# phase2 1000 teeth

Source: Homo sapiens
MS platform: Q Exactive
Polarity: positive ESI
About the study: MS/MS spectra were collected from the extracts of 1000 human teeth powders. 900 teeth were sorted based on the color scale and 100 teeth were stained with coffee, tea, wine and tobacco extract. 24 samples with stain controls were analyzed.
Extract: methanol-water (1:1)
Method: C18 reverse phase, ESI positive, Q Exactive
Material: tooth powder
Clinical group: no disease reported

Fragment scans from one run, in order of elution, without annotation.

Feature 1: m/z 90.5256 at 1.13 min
79.0179 ... 100
88.0042 ... 7
88.0230 ... 51

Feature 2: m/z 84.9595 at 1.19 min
84.9596 ... 100
85.0283 ... 15
85.0394 ... 5
85.0475 ... 3
85.0647 ... 3
85.0759 ... 7
85.0840 ... 1

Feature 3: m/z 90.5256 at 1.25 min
79.0179 ... 100
88.0041 ... 12
88.0231 ... 60

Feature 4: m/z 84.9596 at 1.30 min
84.9596 ... 100
85.0283 ... 13
85.0395 ... 5
85.0479 ... 4
85.0647 ... 2
85.0760 ... 5
85.0840 ... 2

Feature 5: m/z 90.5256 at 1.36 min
79.0179 ... 100
88.0229 ... 36

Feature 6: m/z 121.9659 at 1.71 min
79.0179 ... 100
88.0231 ... 40
103.9555 ... 10
121.9659 ... 85

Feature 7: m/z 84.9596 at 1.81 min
84.9597 ... 100
85.0284 ... 18
85.0396 ... 7
85.0650 ... 3
85.0761 ... 8
85.0841 ... 2

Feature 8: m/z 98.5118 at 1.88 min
77.9987 ... 9
87.0040 ... 100
90.9476 ... 13
96.0092 ... 10

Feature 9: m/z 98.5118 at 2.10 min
77.9988 ... 11
87.0039 ... 100
90.9474 ... 14
96.0091 ... 12

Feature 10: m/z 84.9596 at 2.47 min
84.9597 ... 100
85.0284 ... 21
85.0396 ... 10
85.0647 ... 2
85.0760 ... 9
85.0840 ... 4

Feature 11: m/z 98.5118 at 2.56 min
77.9989 ... 8
87.0040 ... 100
90.9476 ... 14
96.0091 ... 9

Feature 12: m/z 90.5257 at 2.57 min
79.0179 ... 100
88.0042 ... 8
88.0229 ... 40

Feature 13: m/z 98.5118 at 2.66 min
77.9986 ... 10
87.0039 ... 100
90.9476 ... 17
96.0089 ... 10

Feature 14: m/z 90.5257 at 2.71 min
79.0179 ... 100
88.0230 ... 41

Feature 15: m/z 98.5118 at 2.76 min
77.9987 ... 13
87.0039 ... 100
90.9476 ... 15
96.0092 ... 9

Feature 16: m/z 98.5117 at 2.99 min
77.9987 ... 9
87.0040 ... 100
90.9476 ... 19
96.0093 ... 15

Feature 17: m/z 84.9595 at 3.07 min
84.9596 ... 100
85.0283 ... 16
85.0396 ... 15
85.0475 ... 3
85.0647 ... 4
85.0759 ... 10
85.0838 ... 2

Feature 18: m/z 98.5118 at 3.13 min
77.9988 ... 9
87.0039 ... 100
90.9474 ... 13
96.0091 ... 12

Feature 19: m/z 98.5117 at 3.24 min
77.9988 ... 4
87.0039 ... 100
90.9476 ... 17
96.0090 ... 12

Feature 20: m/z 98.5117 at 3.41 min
77.9987 ... 11
87.0039 ... 100
90.9475 ... 22
96.0090 ... 9

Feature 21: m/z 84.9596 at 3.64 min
84.9597 ... 100
85.0284 ... 41
85.0395 ... 32
85.0643 ... 3
85.0760 ... 21
85.0842 ... 8

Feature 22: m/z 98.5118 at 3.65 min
87.0040 ... 100
90.9475 ... 13
96.0091 ... 9

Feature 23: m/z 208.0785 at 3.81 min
84.9597 ... 100
102.9701 ... 24
120.9806 ... 14
125.9860 ... 17
143.9966 ... 55
162.0070 ... 7
208.0787 ... 72

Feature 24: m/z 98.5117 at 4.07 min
77.9988 ... 5
81.0446 ... 6
81.0697 ... 5
87.0039 ... 100
90.9475 ... 13
96.0092 ... 6

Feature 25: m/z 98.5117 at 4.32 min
81.0447 ... 11
87.0039 ... 100
90.9475 ... 13

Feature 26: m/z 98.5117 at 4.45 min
77.9989 ... 9
81.0446 ... 4
87.0039 ... 100
90.9478 ... 16
96.0091 ... 11

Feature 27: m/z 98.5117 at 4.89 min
77.9990 ... 5
81.0700 ... 5
87.0039 ... 100
90.9476 ... 17
96.0090 ... 13

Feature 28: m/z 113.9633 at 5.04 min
81.9958 ... 17
86.0600 ... 5
90.9475 ... 9
91.0009 ... 100
100.0062 ... 6

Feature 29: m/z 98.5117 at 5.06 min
77.9984 ... 6
81.0448 ... 10
87.0038 ... 100
90.9472 ... 22
96.0090 ... 12

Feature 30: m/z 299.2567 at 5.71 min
81.0698 ... 64
83.0855 ... 84
85.0648 ... 16
93.0697 ... 18
95.0853 ... 84
97.1010 ... 100
99.0802 ... 54
107.0853 ... 20
109.1009 ... 51
111.0803 ... 12
111.1166 ... 47
119.0853 ... 12
121.1009 ... 28
123.1165 ... 33
125.0957 ... 11
125.1321 ... 15
133.1008 ... 17
135.1164 ... 24
137.1320 ... 14
139.1117 ... 9
147.1166 ... 20
149.1324 ... 20
151.1114 ... 10
151.1476 ... 12
161.1321 ... 15
163.1478 ... 23
165.1274 ... 10
165.1635 ... 10
175.1479 ... 19
179.1428 ... 10
235.2416 ... 14
245.2256 ... 29
253.2518 ... 15
263.2361 ... 37
281.2466 ... 16
299.2593 ... 67

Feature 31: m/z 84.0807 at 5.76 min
81.0151 ... 2
84.0807 ... 100

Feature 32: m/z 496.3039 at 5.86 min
275.1089 ... 5
276.1129 ... 5
293.1523 ... 4
321.1487 ... 11
339.1586 ... 17
345.1841 ... 7
359.2364 ... 8
363.1946 ... 23
373.1815 ... 6
381.2060 ... 6
387.2315 ... 14
391.1902 ... 16
405.2435 ... 8
409.1999 ... 31
415.2254 ... 20
433.2364 ... 100
451.2475 ... 15

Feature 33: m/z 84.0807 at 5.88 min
76.2406 ... 3
84.0807 ... 100

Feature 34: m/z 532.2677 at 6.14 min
263.0458 ... 17
319.1084 ... 40
375.1711 ... 100
431.2333 ... 44
487.2957 ... 30
532.2644 ... 6

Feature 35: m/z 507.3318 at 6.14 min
264.0496 ... 11
265.0505 ... 12
266.0543 ... 9
320.1111 ... 18
321.1139 ... 34
322.1162 ... 24
376.1744 ... 25
377.1775 ... 85
378.1801 ... 100
433.2399 ... 26
434.2420 ... 62
490.3057 ... 60

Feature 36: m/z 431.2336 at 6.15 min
263.0460 ... 74
319.1085 ... 74
375.1713 ... 100

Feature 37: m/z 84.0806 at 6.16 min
84.0442 ... 32
84.0557 ... 5
84.0807 ... 100

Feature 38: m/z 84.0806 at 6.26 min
77.3068 ... 2
84.0807 ... 100

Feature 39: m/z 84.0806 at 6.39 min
84.0443 ... 29
84.0556 ... 5
84.0637 ... 13
84.0807 ... 100

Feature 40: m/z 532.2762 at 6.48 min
119.0852 ... 100
120.0885 ... 36
133.0644 ... 14
134.0678 ... 5
263.0458 ... 10
319.1083 ... 22
375.1711 ... 58
431.2333 ... 25
487.2957 ... 18
